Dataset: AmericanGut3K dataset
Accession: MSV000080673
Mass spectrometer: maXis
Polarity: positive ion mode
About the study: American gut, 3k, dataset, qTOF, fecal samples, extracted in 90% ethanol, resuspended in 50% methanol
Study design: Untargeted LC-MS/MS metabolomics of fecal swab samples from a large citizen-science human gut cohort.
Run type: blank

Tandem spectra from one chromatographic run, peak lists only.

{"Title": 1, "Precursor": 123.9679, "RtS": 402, "mz": [113.9651, 90.9471, 112.0164, 106.0187, 116.9719, 121.9641, 83.0456], "int": [1000, 756, 527, 365, 324, 311, 257]}

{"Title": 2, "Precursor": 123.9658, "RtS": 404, "mz": [123.9645, 99.9482, 115.9462, 91.9490, 113.9547, 117.9567], "int": [1000, 96, 49, 43, 41, 39]}

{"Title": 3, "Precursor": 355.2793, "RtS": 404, "mz": [355.2822, 331.3019, 349.3104, 75.0268, 353.2699, 313.2968, 209.0733, 211.1662, 196.1076, 95.0153, 145.1026, 223.1774, 97.0299, 352.8677, 338.3153, 308.8463, 147.0794, 350.3076, 83.0831, 150.1023, 269.0971, 315.2769, 148.0810, 223.9954, 225.1620, 275.2390, 301.2420, 332.3102], "int": [1000, 250, 101, 96, 90, 72, 64, 49, 48, 45, 36, 36, 35, 35, 33, 31, 30, 30, 26, 26, 26, 26, 25, 25, 25, 25, 24, 23]}

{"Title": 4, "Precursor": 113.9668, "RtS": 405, "mz": [113.9629, 90.9479, 108.9575, 103.0077, 100.9440, 92.9531, 112.0616, 100.0094, 90.8955], "int": [1000, 990, 428, 102, 67, 62, 52, 49, 45]}

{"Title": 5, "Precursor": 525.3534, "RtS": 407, "mz": [525.3508, 117.0874, 511.3971, 429.2900, 481.3922, 177.1145, 99.1138, 450.7915, 81.0277, 323.0431, 500.0838, 327.1941, 523.3008, 129.1015, 103.0399, 171.0117, 174.9529, 497.7458, 281.2294, 328.2027, 175.1300, 187.1254, 252.9830, 482.8078, 434.7050, 491.7714, 521.9874], "int": [1000, 194, 153, 149, 115, 108, 104, 104, 101, 101, 90, 87, 87, 83, 80, 80, 80, 80, 69, 69, 66, 62, 62, 62, 59, 59, 59]}

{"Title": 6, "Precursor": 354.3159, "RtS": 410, "mz": [354.3174, 331.3071, 77.0061, 85.0479, 99.0670, 181.9440, 117.0774, 83.0870, 143.9523, 148.9646, 259.2060, 349.3244, 336.3315, 137.0491, 119.0883, 258.9587, 314.2946, 335.2144, 178.0847, 187.0431, 313.2968, 332.3042, 352.0275, 206.8677, 324.3197, 177.1350, 312.3266, 145.0947], "int": [1000, 808, 349, 288, 281, 233, 226, 192, 192, 192, 192, 192, 185, 178, 171, 171, 171, 171, 164, 164, 158, 151, 151, 137, 137, 123, 123, 110]}

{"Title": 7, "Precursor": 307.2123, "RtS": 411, "mz": [307.2115, 171.0144, 305.2437, 239.1170, 121.0147, 153.0052, 137.0072, 223.1134, 252.9041, 165.1299, 98.9862, 107.0679, 263.2032, 133.0871, 224.1139, 297.3254, 173.0154, 305.1492, 263.0611, 117.0700, 290.9043, 122.0136, 283.8629, 241.1165, 272.8773, 287.0239, 80.9504, 225.1134], "int": [1000, 619, 385, 207, 188, 174, 128, 120, 95, 83, 77, 77, 70, 66, 66, 62, 56, 56, 54, 52, 52, 50, 48, 41, 41, 41, 37, 37]}

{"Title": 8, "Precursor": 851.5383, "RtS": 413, "mz": [851.5315, 87.0439, 339.7658, 459.0010, 720.8702, 231.0401, 357.1812, 449.1175, 631.3206, 825.0018, 263.0684, 300.1520, 805.5582, 849.6624, 574.0157, 726.1177, 763.4816, 816.6616, 308.7973, 566.0117, 563.1909, 790.9709, 849.3105, 210.9835, 789.9810, 806.5290], "int": [1000, 146, 110, 101, 98, 82, 76, 73, 70, 70, 67, 67, 67, 67, 61, 61, 61, 61, 58, 58, 55, 55, 55, 52, 49, 49]}

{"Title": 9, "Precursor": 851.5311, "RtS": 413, "mz": [851.5269, 87.0423, 371.1797, 847.5683, 848.5799, 849.6458, 627.6581, 805.5394, 340.8624, 230.0284, 177.9748, 253.1389, 735.1733, 261.1713, 614.1497, 421.0128, 806.9077, 242.2823, 473.1568, 807.5439, 331.1765, 420.7310, 471.0167, 812.4671, 392.9125, 613.4612, 781.7761, 808.0078], "int": [1000, 186, 157, 154, 154, 121, 118, 118, 101, 91, 88, 88, 88, 78, 78, 75, 75, 72, 72, 72, 69, 69, 69, 69, 65, 65, 65, 65]}

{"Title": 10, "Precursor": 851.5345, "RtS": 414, "mz": [851.5330, 805.5304, 848.5763, 847.5738, 806.5264, 252.9368, 767.0019, 251.1826, 803.3569, 842.4553, 451.0882, 178.1248, 183.0612, 371.1624, 557.5791, 369.3608, 271.1530, 302.1884, 437.1663, 726.1415, 395.2910, 768.5422, 195.0965, 239.0981, 299.9215, 291.2253, 491.4023, 847.1411], "int": [1000, 145, 93, 85, 77, 62, 53, 51, 51, 49, 46, 45, 43, 43, 43, 39, 37, 37, 37, 37, 36, 36, 34, 32, 32, 31, 31, 31]}

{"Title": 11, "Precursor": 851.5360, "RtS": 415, "mz": [851.5336, 805.5424, 847.5714, 847.6050, 849.5884, 790.0376, 305.2560, 231.0877, 808.0060, 580.3538, 747.4935, 839.1699, 631.4758, 848.3422, 86.0940, 175.9900, 500.2683, 356.8560, 495.2429, 765.5073, 327.0517, 327.8243, 769.9118, 806.5582, 274.1708, 400.2098, 651.0229, 727.6634], "int": [1000, 106, 98, 78, 53, 50, 42, 40, 37, 36, 36, 36, 34, 34, 33, 33, 33, 32, 32, 30, 29, 29, 29, 29, 28, 28, 28, 28]}

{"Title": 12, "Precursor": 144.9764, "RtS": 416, "mz": [121.9659, 131.9615], "int": [1000, 139]}

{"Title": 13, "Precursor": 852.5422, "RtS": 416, "mz": [852.5403, 806.5363, 494.9064, 805.5309, 351.0479, 273.2014, 763.0193, 817.8903, 760.5243, 779.9562, 342.9911, 419.0019, 814.0542, 771.2764, 425.2813, 839.5552, 420.8042, 848.5686, 849.3429, 850.1741, 418.1661, 809.3145, 769.4006, 225.9596, 358.9356, 840.5200], "int": [1000, 191, 182, 177, 141, 136, 118, 118, 114, 109, 105, 105, 100, 95, 91, 91, 86, 86, 86, 86, 82, 82, 77, 73, 73, 73]}

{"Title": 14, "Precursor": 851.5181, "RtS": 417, "mz": [87.0442, 806.5198, 215.1059, 217.1810, 769.2930, 662.3290, 807.5240, 847.5856, 521.4849, 759.5411, 833.8954, 805.5553, 848.5865, 694.9682, 836.0187, 455.2113, 466.3219, 469.8303, 154.9846, 244.1122, 337.1465, 670.6285, 773.8177, 257.1632, 793.4999, 848.5050, 420.9395, 621.8576], "int": [1000, 857, 775, 592, 572, 551, 531, 490, 470, 470, 470, 449, 449, 429, 429, 408, 408, 408, 388, 388, 388, 388, 367, 347, 347, 347, 326, 326]}

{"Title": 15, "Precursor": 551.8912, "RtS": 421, "mz": [406.1051, 117.0922, 223.1724, 475.3516, 175.1298, 398.2809, 485.3031, 229.9216, 295.8647, 215.1424, 249.0130, 296.3196, 133.9704, 291.2242, 390.2738, 521.1910, 87.0443, 485.1193, 101.0651, 539.3959, 81.0318, 334.8434, 478.9724, 234.1541, 257.1855, 282.2854, 186.1260, 408.2886], "int": [1000, 955, 750, 750, 727, 727, 727, 659, 659, 636, 636, 636, 591, 591, 591, 591, 568, 568, 545, 523, 500, 477, 477, 455, 455, 432, 409, 409]}

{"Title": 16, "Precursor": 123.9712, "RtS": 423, "mz": [123.9635, 124.0858, 124.0366, 122.9734, 123.0910], "int": [1000, 530, 273, 141, 73]}

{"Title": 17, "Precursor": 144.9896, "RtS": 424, "mz": [121.9657, 131.9613], "int": [1000, 130]}

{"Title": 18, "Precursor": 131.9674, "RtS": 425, "mz": [121.9662, 86.0950, 113.9644, 97.0090, 122.9610, 90.9049, 123.9601], "int": [1000, 282, 132, 71, 66, 58, 53]}

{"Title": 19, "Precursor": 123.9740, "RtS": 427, "mz": [99.9474, 113.9625, 90.9463, 116.9736, 82.9380], "int": [1000, 919, 355, 306, 290]}

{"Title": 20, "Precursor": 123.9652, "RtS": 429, "mz": [123.9652, 100.9491, 83.0572, 113.9641], "int": [1000, 64, 59, 59]}

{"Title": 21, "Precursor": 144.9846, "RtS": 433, "mz": [121.9658, 144.9821, 131.9611], "int": [1000, 373, 117]}

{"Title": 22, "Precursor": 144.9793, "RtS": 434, "mz": [121.9660, 144.9819, 131.9611], "int": [1000, 291, 109]}

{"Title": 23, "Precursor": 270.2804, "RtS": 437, "mz": [270.2822, 97.1039, 85.1023, 250.9889, 251.2366, 102.0923, 251.1068], "int": [1000, 77, 59, 54, 50, 47, 47]}

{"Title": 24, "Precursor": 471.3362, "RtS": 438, "mz": [471.3305, 249.1798, 428.9427, 368.7834, 469.2943, 282.1318, 294.1547, 371.2360, 469.2271, 390.1812, 469.3449, 426.7218, 434.7416, 317.0469, 228.2475, 448.7402, 235.9647, 224.0434, 202.9631, 450.6826, 200.9487], "int": [1000, 85, 85, 72, 70, 64, 53, 53, 53, 49, 49, 47, 47, 44, 42, 42, 40, 38, 36, 36, 34]}

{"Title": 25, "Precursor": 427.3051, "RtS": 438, "mz": [427.3029, 354.3239, 356.3296, 420.1111, 111.1149, 311.3058, 425.2022, 153.1603, 411.8101, 425.2433, 80.9459, 220.0920, 387.0066, 230.1655, 411.2667, 173.1312, 326.8003, 176.9906, 381.8256, 325.1407], "int": [1000, 83, 78, 73, 68, 68, 61, 57, 57, 57, 54, 54, 50, 47, 47, 45, 45, 42, 42, 38]}

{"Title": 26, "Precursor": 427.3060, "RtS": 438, "mz": [427.3032, 347.8111, 184.9845, 425.1750, 257.1183, 328.8287, 317.2066, 184.1241, 237.2408, 407.3219, 383.9776, 141.1227, 327.2661, 387.8029, 121.0632, 403.0009, 404.7475, 351.8552, 409.3218, 425.3003, 419.0287], "int": [1000, 43, 41, 41, 38, 37, 36, 34, 34, 34, 31, 30, 30, 30, 28, 28, 28, 26, 26, 26, 23]}

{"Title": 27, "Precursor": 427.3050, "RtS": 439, "mz": [427.3053, 301.1421, 244.1201, 384.9176, 284.8177, 421.8058, 388.8145, 425.3069, 370.3550, 425.2123, 385.7344, 336.3223, 121.9649], "int": [1000, 93, 62, 58, 51, 43, 42, 40, 35, 32, 30, 27, 26]}

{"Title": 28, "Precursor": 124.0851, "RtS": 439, "mz": [124.0861, 90.9477], "int": [1000, 73]}

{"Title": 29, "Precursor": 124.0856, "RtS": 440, "mz": [124.0870, 83.0911, 111.9328], "int": [1000, 52, 43]}

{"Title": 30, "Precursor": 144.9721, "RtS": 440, "mz": [121.9661, 131.9614], "int": [1000, 109]}

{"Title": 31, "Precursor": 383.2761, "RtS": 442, "mz": [383.2781, 381.3279, 381.2374, 145.0430, 177.1116, 181.1201, 317.8405, 339.3441, 185.0619, 185.0988, 214.1488, 256.8841, 246.1108, 186.9374, 129.0464, 358.8720], "int": [1000, 165, 61, 57, 57, 53, 53, 53, 49, 49, 49, 49, 42, 40, 38, 38]}

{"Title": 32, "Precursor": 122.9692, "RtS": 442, "mz": [121.9664, 122.9669, 122.0959], "int": [1000, 105, 37]}

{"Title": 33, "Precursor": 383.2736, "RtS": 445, "mz": [383.2761, 381.3317, 143.0127, 376.0470, 245.1680, 281.2405, 367.3311, 182.1238, 274.7157, 281.2978, 380.2674, 147.0187, 320.2448, 323.3081, 203.1276], "int": [1000, 175, 114, 91, 60, 58, 54, 47, 43, 43, 43, 41, 39, 37, 35]}

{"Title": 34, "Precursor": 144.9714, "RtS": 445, "mz": [121.9659, 131.9621], "int": [1000, 117]}

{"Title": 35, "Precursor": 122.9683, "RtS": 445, "mz": [122.9692, 99.9468, 103.9636, 108.9558, 113.9620], "int": [1000, 714, 714, 653, 449]}

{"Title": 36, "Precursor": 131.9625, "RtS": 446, "mz": [121.9645, 131.9590, 86.0968, 90.9002, 120.0017, 122.9545, 127.9782, 123.9631], "int": [1000, 192, 189, 137, 94, 72, 62, 41]}

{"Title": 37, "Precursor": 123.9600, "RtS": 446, "mz": [123.9637, 115.9639, 116.9697, 82.9368, 117.9541, 83.0601], "int": [1000, 155, 103, 72, 72, 55]}

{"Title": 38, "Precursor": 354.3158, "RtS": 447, "mz": [331.3033, 354.3179, 135.0841, 331.8241, 131.0897, 314.2921, 350.2846, 338.3437, 313.2811, 349.3110, 148.0860, 345.3212, 117.0729, 221.2243, 98.0930, 333.3041, 78.0356, 93.0363, 77.0058, 332.3033, 91.0590, 267.7725, 303.2658, 149.0981, 79.0211, 249.2251, 336.3169, 173.1292], "int": [1000, 708, 238, 219, 216, 188, 125, 122, 119, 119, 107, 100, 97, 97, 94, 94, 85, 85, 81, 81, 75, 75, 75, 72, 69, 69, 69, 66]}

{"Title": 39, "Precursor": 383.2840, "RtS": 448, "mz": [381.3295, 143.0177, 341.8002, 121.1002, 365.2693, 215.8769, 347.2217, 340.8638, 359.1306, 145.0772, 313.2732], "int": [1000, 486, 430, 417, 375, 305, 305, 278, 278, 250, 250]}

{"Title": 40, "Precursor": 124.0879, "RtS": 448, "mz": [124.0859, 100.9483], "int": [1000, 87]}

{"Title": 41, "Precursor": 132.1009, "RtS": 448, "mz": [121.9659, 86.0948, 114.1117, 122.9688, 121.9371, 123.9643, 132.1003], "int": [1000, 133, 89, 78, 70, 68, 60]}

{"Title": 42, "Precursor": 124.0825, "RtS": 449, "mz": [124.0854, 121.9631], "int": [1000, 142]}

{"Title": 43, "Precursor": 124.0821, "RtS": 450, "mz": [100.9444, 82.9371, 99.9447], "int": [1000, 964, 893]}

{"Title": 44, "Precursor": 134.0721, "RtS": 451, "mz": [134.0718, 123.9636, 111.0121, 117.0978, 121.9653, 123.9360], "int": [1000, 526, 106, 100, 55, 52]}

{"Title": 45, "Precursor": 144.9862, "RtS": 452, "mz": [121.9658, 131.9622], "int": [1000, 127]}

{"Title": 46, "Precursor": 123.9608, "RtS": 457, "mz": [123.9643, 110.9466], "int": [1000, 49]}

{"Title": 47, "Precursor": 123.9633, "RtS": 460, "mz": [123.9656, 116.9693, 117.9601], "int": [1000, 51, 47]}

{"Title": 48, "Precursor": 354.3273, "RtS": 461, "mz": [331.3017, 332.3074, 349.3156, 313.2980, 89.0440, 117.0698, 331.7615, 229.1657, 330.8303, 262.2208, 111.0403, 215.0175, 331.9017, 85.0994, 131.0900, 128.0601, 349.9244, 352.2693, 167.1081, 308.8245, 334.1899, 338.3383, 309.3587, 330.8020, 333.3040], "int": [1000, 429, 299, 272, 221, 188, 138, 124, 107, 101, 94, 94, 91, 87, 87, 74, 74, 74, 70, 70, 70, 70, 64, 64, 60]}

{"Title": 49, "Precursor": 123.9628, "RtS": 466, "mz": [123.9641, 80.1042], "int": [1000, 59]}

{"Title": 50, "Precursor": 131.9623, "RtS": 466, "mz": [121.9655, 131.9658, 86.0922, 87.0466], "int": [1000, 156, 52, 52]}

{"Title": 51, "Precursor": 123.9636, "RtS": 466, "mz": [123.9636, 121.9637], "int": [1000, 42]}
